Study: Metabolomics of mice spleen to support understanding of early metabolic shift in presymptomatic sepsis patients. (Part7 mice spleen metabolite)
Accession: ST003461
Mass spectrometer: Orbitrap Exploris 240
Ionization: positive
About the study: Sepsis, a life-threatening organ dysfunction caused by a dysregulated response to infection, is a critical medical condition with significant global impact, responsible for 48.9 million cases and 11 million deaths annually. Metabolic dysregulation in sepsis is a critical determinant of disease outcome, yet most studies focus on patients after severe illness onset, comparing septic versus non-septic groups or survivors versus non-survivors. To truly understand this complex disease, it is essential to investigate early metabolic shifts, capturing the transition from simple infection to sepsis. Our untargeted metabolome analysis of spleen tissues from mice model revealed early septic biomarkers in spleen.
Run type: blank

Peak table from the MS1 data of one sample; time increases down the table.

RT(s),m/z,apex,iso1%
772,445.120,1.2e5,-
772,279.232,6.9e4,-
772,614.484,6.2e4,-
773,139.112,7.8e4,-
773,350.326,5.9e4,-
773,287.269,5.4e4,-
773,494.173,9.2e4,-
773,434.852,8.6e4,-
773,716.552,8.2e4,-
773,625.588,7.9e4,-
773,579.362,7.5e4,-
773,570.458,7.5e4,-
773,517.778,6.8e4,-
773,144.983,6.0e4,-
773,297.242,6.0e4,-
774,557.348,8.3e4,-
774,215.126,6.8e4,-
774,670.232,5.8e4,-
774,278.246,5.5e4,-
775,521.829,9.4e4,-
775,253.180,6.9e4,-
775,452.395,3.2e5,33
775,89.071,8.4e4,-
775,183.174,7.7e4,-
775,315.134,7.0e4,-
775,716.437,5.6e4,-
775,549.507,5.2e4,-
776,304.261,3.4e5,-
776,672.526,1.4e5,-
776,129.055,8.8e4,-
776,174.962,6.6e4,-
777,408.368,1.6e5,-
777,491.309,8.9e4,-
777,518.813,6.9e4,-
777,272.258,6.9e4,-
777,361.222,6.3e4,-
777,177.956,6.0e4,-
777,139.075,6.1e4,-
777,187.133,5.9e4,-
777,181.987,5.6e4,-
